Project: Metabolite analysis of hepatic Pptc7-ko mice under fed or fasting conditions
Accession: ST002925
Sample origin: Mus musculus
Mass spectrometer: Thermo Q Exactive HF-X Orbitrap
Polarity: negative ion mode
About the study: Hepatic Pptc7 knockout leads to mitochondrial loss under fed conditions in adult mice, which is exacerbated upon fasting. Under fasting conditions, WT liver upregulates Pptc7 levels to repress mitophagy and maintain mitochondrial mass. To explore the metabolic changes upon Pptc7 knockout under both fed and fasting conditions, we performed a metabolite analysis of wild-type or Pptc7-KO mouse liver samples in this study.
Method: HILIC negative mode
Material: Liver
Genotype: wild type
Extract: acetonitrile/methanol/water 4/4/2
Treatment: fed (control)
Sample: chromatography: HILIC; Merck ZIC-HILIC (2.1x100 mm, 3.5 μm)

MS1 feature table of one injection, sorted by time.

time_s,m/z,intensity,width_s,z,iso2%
1345,292.5670,1.2e6,14,-,-
1345,233.1587,1.1e6,9,-,-
1345,88.0394,9.4e5,91,-,-
1345,140.9075,8.8e5,12,-,-
1345,146.8496,8.0e5,11,-,-
1345,293.2117,7.9e5,12,-,-
1345,172.8097,6.4e5,19,-,-
1346,436.8573,3.3e6,51,-,-
1346,248.9729,3.1e6,39,-,-
1346,281.2483,2.6e6,47,-,-
1346,374.8398,1.3e6,56,-,-
1346,594.7869,1.2e6,39,-,-
1346,68.0131,1.1e6,84,-,-
1346,253.2172,8.7e5,42,-,-
1346,311.2521,7.7e5,12,-,-
1347,241.2170,7.3e5,43,-,-
1347,450.8342,9.4e5,46,-,-
1348,73.0284,3.4e6,3,-,-
1348,233.1519,1.7e6,24,-,-
1348,155.1242,1.1e6,12,-,-
1350,91.0291,1.0e6,8,-,-
1350,595.7874,5.4e5,8,-,-
1350,73.0284,3.5e6,23,-,-
1350,87.0077,9.0e5,34,-,-
1351,124.0006,3.4e6,19,-,-
1353,294.8949,1.2e6,4,-,-
1353,365.2669,9.9e5,39,-,-
1353,232.8575,7.0e5,17,-,-
1354,116.0244,1.6e6,58,-,-
1358,135.9700,2.8e6,17,-,-
1358,85.0033,1.6e6,32,-,-
1358,91.0291,1.2e6,11,-,-
1358,141.1232,5.4e5,14,-,-
1359,333.8835,6.7e5,55,-,-
1359,208.0723,6.1e5,42,-,-
1360,315.8725,7.2e5,56,-,-
1361,392.9051,3.0e6,57,-,-
1361,162.9815,2.3e6,68,-,-
1364,337.2359,1.4e6,45,-,-
1364,376.8904,1.2e6,57,-,-
1364,159.9644,5.4e5,23,-,-
1364,117.9277,7.6e5,46,-,-
1366,232.8610,7.2e5,22,-,-
1367,332.8837,2.9e6,57,-,-
1368,91.0290,1.1e6,2,-,-
1369,375.8938,1.9e6,57,-,-
1369,143.0202,6.0e5,44,-,-
1370,148.9693,9.1e5,41,-,-
1370,91.0291,1.0e6,3,-,-
1370,102.0186,8.2e5,41,-,-
1371,124.0006,3.7e6,25,-,-
1371,114.9352,2.9e6,50,-,-
1372,147.9620,5.8e5,36,-,-
1373,120.0373,7.1e5,43,-,-
1373,76.9689,6.7e5,15,-,-
1373,414.8868,2.5e6,16,-,-
1373,516.8098,1.4e6,34,-,-
1374,162.9390,1.2e6,50,-,-
1374,116.9334,1.4e6,52,-,-
1374,123.9011,1.1e6,21,-,-
1374,116.9714,6.9e5,34,-,-
1375,223.0195,3.3e6,37,1,-
1375,314.8731,3.2e6,57,-,-
1375,474.8536,2.3e6,23,1,-
1375,305.0228,2.2e6,15,-,-
1375,336.9096,1.8e6,23,-,-
1375,396.9305,1.4e6,16,-,-
1375,316.9237,1.1e6,44,-,-
1375,456.8430,1.1e6,29,1,-
1375,396.8762,8.6e5,25,-,-
1375,336.9637,5.9e5,14,-,-
1376,672.7640,5.6e5,29,-,-
1376,418.9131,5.5e5,15,-,-
1376,235.9731,5.4e5,13,-,-
1377,85.0032,1.6e6,2,-,-
1377,73.0284,1.5e6,6,-,-
1377,91.0291,1.2e6,9,-,-
1377,534.8203,1.0e6,38,1,-
1377,654.8078,6.8e5,19,-,-
1377,374.9482,6.6e5,39,-,-
1377,127.0002,6.4e5,33,-,-
1378,254.9607,4.2e6,29,-,-
1378,254.9063,2.3e6,44,-,-
1378,244.8968,1.9e6,12,-,-
1378,330.9016,6.9e5,33,-,-
1378,387.0260,6.0e5,14,-,-
1378,243.8990,5.6e5,13,-,-
1379,135.9701,2.5e6,3,-,-
1379,231.9431,7.0e5,33,-,-
1379,276.9425,6.1e5,13,-,-
1379,158.9382,5.6e5,22,-,-
